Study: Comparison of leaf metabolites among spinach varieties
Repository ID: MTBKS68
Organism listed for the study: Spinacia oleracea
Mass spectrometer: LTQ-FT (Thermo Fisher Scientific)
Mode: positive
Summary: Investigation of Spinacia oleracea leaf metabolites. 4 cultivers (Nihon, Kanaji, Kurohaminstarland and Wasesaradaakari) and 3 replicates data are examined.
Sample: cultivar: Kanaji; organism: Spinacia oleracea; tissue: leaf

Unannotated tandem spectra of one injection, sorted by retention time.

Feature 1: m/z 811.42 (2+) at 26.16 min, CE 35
peaks = {736.69: 100, 680.18: 53, 737.33: 31, 788.24: 18, 680.98: 17, 1165.49: 16, 722.75: 16, 666.49: 15, 1164.55: 11, 793.62: 8, 1222.49: 8, 728.14: 7, 1065.42: 6, 1066.45: 6, 665.81: 6, 723.46: 5, 788.99: 5, 1166.52: 5, 1221.59: 4, 995.41: 4, 801.75: 3}

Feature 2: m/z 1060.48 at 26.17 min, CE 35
peaks = {928.37: 100, 752.32: 79, 734.21: 14, 590.46: 9, 766.32: 9, 927.71: 8, 572.14: 6, 554.36: 6, 423.18: 4, 748.61: 3}

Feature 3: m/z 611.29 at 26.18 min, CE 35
peaks = {450.24: 100, 399.24: 84, 449.29: 72, 398.19: 62, 579.36: 40, 363.19: 40, 397.21: 35, 362.16: 31, 361.12: 23, 448.34: 20, 195.04: 12, 438.25: 12, 367.31: 11, 366.21: 11, 196.10: 9, 594.35: 8, 370.28: 8, 593.04: 8, 236.39: 7, 437.13: 7, 369.24: 5, 368.32: 5, 365.22: 5, 197.19: 5, 436.12: 5, 578.14: 4, 338.34: 3}

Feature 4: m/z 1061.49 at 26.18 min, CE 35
peaks = {929.35: 100, 753.33: 93, 928.37: 34, 752.52: 32, 1036.65: 25, 735.25: 17, 1042.30: 16, 885.43: 15, 717.38: 15, 591.52: 13, 899.40: 11, 766.15: 10, 452.37: 9, 767.50: 8, 590.71: 8, 573.29: 8, 1044.23: 6, 393.26: 6, 423.34: 5, 701.55: 4, 1037.71: 4, 971.48: 4, 395.14: 3, 917.52: 3, 508.18: 3, 327.12: 3, 572.34: 3, 566.42: 3}

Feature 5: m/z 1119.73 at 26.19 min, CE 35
peaks = {1090.35: 100, 1101.16: 78, 1085.15: 32, 985.74: 23, 885.46: 21, 792.18: 13, 956.98: 12, 1020.99: 8, 1069.24: 5, 1028.84: 4, 984.56: 4}

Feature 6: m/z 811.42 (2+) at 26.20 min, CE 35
peaks = {736.87: 100, 680.26: 47, 788.43: 20, 1165.50: 16, 666.21: 12, 722.79: 12, 793.58: 12, 680.97: 10, 1164.51: 9, 1066.50: 6, 737.91: 6, 1222.50: 6, 1166.51: 5, 728.20: 5, 666.97: 4, 1221.59: 3, 995.45: 3, 1223.58: 3, 1065.37: 3}

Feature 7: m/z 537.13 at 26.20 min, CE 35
peaks = {361.11: 100}

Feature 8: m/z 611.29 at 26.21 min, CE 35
peaks = {450.19: 100, 399.21: 87, 449.20: 67, 398.15: 62, 579.23: 45, 397.17: 33, 448.26: 27, 363.18: 15, 195.09: 14, 362.27: 13, 367.21: 11, 438.27: 10, 593.27: 9, 366.20: 9, 361.12: 9, 370.24: 9, 369.19: 8, 594.33: 8, 196.10: 7, 437.18: 6, 368.21: 5, 236.18: 5, 237.32: 5, 365.19: 5, 174.36: 4, 197.13: 4, 436.31: 4}

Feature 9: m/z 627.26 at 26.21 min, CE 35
peaks = {581.67: 100, 594.87: 92, 590.56: 67, 571.36: 66, 608.56: 57, 558.25: 54, 617.14: 52, 597.11: 51, 568.48: 35, 229.37: 34, 601.79: 32, 573.13: 27, 577.29: 26, 573.85: 24, 559.05: 23, 587.52: 22, 195.23: 21, 612.56: 20, 576.16: 19, 611.07: 19, 604.46: 18, 609.24: 17, 578.22: 17, 614.75: 17, 540.55: 16, 482.70: 15, 525.89: 14, 580.78: 14}

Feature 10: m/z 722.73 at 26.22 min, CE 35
peaks = {688.78: 100, 666.17: 62, 555.35: 58, 586.24: 52, 648.47: 38, 599.27: 34, 668.35: 28, 679.61: 25, 657.13: 25, 713.47: 21, 605.36: 21, 481.88: 20, 546.36: 19, 632.24: 19, 617.07: 17, 685.67: 16, 705.29: 15, 567.80: 15, 323.32: 14, 597.60: 11, 553.35: 10, 467.07: 10, 690.09: 9, 632.94: 8, 560.49: 8, 640.89: 7, 280.15: 7, 284.10: 6}

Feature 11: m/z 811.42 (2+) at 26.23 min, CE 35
peaks = {736.79: 100, 680.22: 63, 737.45: 38, 788.53: 30, 1165.51: 20, 680.96: 19, 666.17: 18, 722.81: 15, 793.99: 10, 1164.45: 9, 1222.46: 9, 1066.63: 8, 728.01: 7, 667.08: 7, 995.39: 6, 793.21: 5, 723.42: 5, 1166.63: 4, 1065.77: 4, 1223.53: 3}

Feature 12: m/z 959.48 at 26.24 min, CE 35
peaks = {797.34: 100, 779.56: 32, 932.71: 32, 731.79: 31, 617.25: 25, 805.14: 25, 333.09: 21, 649.38: 20, 677.27: 19, 393.10: 16, 835.10: 15, 941.63: 14, 846.26: 14, 931.42: 12, 515.26: 12, 635.48: 9, 711.86: 8, 675.22: 7, 775.48: 7, 761.16: 6, 359.38: 6, 498.46: 6, 798.53: 5, 687.26: 4, 783.48: 4, 586.21: 4, 374.87: 3}

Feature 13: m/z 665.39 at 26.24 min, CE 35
peaks = {633.32: 100, 471.14: 42, 628.83: 30, 652.34: 29, 647.31: 24, 647.97: 22, 345.07: 17, 453.15: 16, 510.64: 16, 327.67: 15, 631.42: 13, 435.41: 12, 483.38: 11, 512.32: 10, 499.22: 9, 603.15: 9, 568.33: 9, 487.31: 7, 514.01: 7, 445.57: 7, 451.36: 6, 425.37: 6, 649.18: 6, 407.35: 6, 497.78: 5, 597.15: 5, 371.21: 5, 620.88: 5}

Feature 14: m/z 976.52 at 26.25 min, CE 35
peaks = {814.32: 100, 904.41: 64, 963.33: 61, 836.90: 52, 934.23: 51, 439.81: 35, 905.97: 30, 938.90: 30, 652.41: 25, 375.41: 18, 673.33: 12, 848.38: 11, 374.10: 8, 621.04: 5, 932.36: 5, 535.36: 3}

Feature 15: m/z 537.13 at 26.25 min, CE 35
peaks = {361.10: 100}

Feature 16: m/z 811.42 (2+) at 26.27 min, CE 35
peaks = {736.74: 100, 680.53: 56, 737.41: 41, 679.87: 21, 788.41: 21, 1165.61: 16, 722.77: 15, 666.18: 12, 1164.63: 12, 793.75: 11, 1066.47: 10, 1222.47: 10, 1166.52: 9, 1065.54: 7, 728.05: 6, 723.46: 5, 994.58: 5, 667.00: 4, 1221.62: 4, 802.04: 4}

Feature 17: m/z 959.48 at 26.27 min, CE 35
peaks = {797.40: 100, 925.54: 42, 731.45: 37, 783.39: 36, 941.43: 26, 934.34: 21, 712.53: 11, 483.02: 10, 543.09: 10, 395.48: 10, 515.40: 9, 616.81: 8, 635.38: 7, 598.86: 6, 372.89: 5, 883.13: 4, 779.31: 4, 630.84: 4, 332.92: 4, 761.78: 4, 465.02: 3}

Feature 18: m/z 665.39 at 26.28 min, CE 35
peaks = {471.10: 100, 629.11: 53, 453.03: 30, 647.25: 23, 554.07: 22, 345.19: 18, 510.50: 15, 627.48: 14, 425.26: 13, 615.98: 12, 435.41: 12, 552.40: 12, 511.75: 11, 633.18: 11, 392.36: 8, 344.17: 8, 631.41: 7, 534.09: 6, 383.20: 6, 409.26: 6, 546.21: 6, 405.28: 6, 615.09: 5, 567.29: 5, 467.05: 4, 625.68: 4, 495.47: 4, 340.88: 4}

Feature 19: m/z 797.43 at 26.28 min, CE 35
peaks = {764.43: 100, 757.16: 93, 755.01: 79, 635.44: 65, 728.56: 59, 779.45: 55, 785.49: 50, 700.94: 45, 423.04: 45, 753.57: 40, 734.73: 35, 722.22: 29, 778.34: 25, 743.91: 25, 360.17: 24, 765.17: 24, 687.52: 24, 698.58: 23, 520.12: 23, 667.05: 21, 293.36: 20, 496.11: 20, 696.36: 20, 665.16: 19, 679.07: 18, 715.28: 17, 471.13: 17, 591.19: 16}

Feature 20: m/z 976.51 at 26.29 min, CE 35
peaks = {953.06: 100, 950.05: 100, 725.76: 55, 684.47: 54, 788.69: 53, 814.22: 50, 906.69: 48, 467.25: 34, 844.73: 32, 921.24: 29, 842.51: 28, 756.13: 22, 580.87: 21, 535.50: 18, 475.32: 17, 747.41: 16, 649.25: 14, 750.62: 11, 536.18: 10, 651.25: 9, 534.40: 9, 652.29: 7, 705.67: 7, 824.55: 7, 614.69: 6, 821.31: 4}

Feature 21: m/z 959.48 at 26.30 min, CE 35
peaks = {797.44: 100, 945.91: 51, 922.27: 32, 719.36: 25, 417.27: 22, 551.59: 22, 699.58: 22, 783.69: 22, 883.59: 22, 395.15: 19, 890.87: 19, 745.22: 18, 515.20: 17, 569.24: 14, 761.50: 12, 735.31: 9, 925.33: 9, 331.13: 7, 843.25: 6, 421.09: 6, 323.65: 6, 621.28: 6, 455.51: 6, 927.54: 6, 293.13: 4}

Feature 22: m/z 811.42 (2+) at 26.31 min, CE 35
peaks = {736.76: 100, 680.48: 52, 737.44: 27, 788.46: 22, 1165.51: 18, 666.12: 15, 679.73: 13, 722.77: 12, 1164.50: 10, 728.08: 9, 1222.55: 8, 1066.47: 7, 793.16: 6, 1166.57: 6, 793.87: 6, 1065.49: 5, 723.49: 5, 666.85: 5, 1221.52: 4, 801.77: 4, 995.52: 3}

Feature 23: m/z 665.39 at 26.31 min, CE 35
peaks = {471.19: 100, 453.13: 38, 628.87: 36, 652.14: 36, 458.40: 32, 467.37: 30, 543.71: 30, 647.12: 29, 635.76: 28, 191.33: 25, 652.86: 24, 533.00: 22, 540.09: 21, 488.32: 21, 605.73: 19, 604.33: 18, 634.44: 18, 614.65: 17, 534.44: 16, 445.40: 16, 633.24: 16, 275.42: 15, 330.00: 14, 544.69: 14, 568.65: 13, 621.33: 13, 648.32: 12, 526.13: 12}

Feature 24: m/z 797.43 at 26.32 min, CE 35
peaks = {768.36: 100, 637.53: 95, 764.48: 87, 775.46: 84, 769.95: 78, 761.19: 75, 635.25: 62, 782.38: 59, 784.70: 47, 650.32: 41, 615.22: 38, 765.15: 37, 488.55: 23, 747.24: 22, 309.48: 22, 484.26: 20, 680.46: 19, 778.95: 14, 355.33: 13, 455.97: 13, 580.83: 13, 376.85: 12, 716.22: 12, 617.21: 11, 392.93: 10, 776.28: 10, 753.46: 9, 441.33: 8}

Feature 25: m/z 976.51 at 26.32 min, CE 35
peaks = {961.44: 100, 912.13: 86, 814.51: 80, 499.95: 75, 811.50: 73, 796.33: 54, 452.04: 41, 379.86: 39, 788.79: 30, 283.42: 29, 741.07: 26}

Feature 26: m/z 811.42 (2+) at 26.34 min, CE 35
peaks = {736.93: 100, 680.58: 37, 788.48: 19, 679.92: 17, 1165.53: 15, 722.72: 11, 666.15: 11, 1222.52: 7, 1066.43: 6, 1164.54: 5, 793.36: 5, 1166.67: 5, 728.17: 5, 794.05: 4, 723.37: 4, 995.46: 3, 1221.71: 3}

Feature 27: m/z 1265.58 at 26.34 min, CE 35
peaks = {1214.57: 100, 1203.70: 95, 874.57: 44, 967.39: 11, 823.78: 6}

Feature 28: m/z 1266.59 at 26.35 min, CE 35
peaks = {1246.84: 100, 974.09: 34, 1075.94: 31, 1041.54: 11}

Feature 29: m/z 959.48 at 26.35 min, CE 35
peaks = {937.42: 100, 797.21: 39, 942.61: 32, 705.35: 32, 291.33: 30, 761.61: 24, 676.09: 22, 520.67: 9}

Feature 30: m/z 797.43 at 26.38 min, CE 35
peaks = {760.33: 100, 781.73: 51, 685.90: 49, 778.60: 48, 761.11: 48, 737.56: 46, 483.13: 43, 437.24: 41, 784.35: 30, 635.23: 27, 770.59: 23, 621.20: 21, 780.61: 20, 779.45: 18, 765.51: 14, 302.75: 14, 631.07: 13, 357.32: 10, 335.33: 5, 354.85: 4}
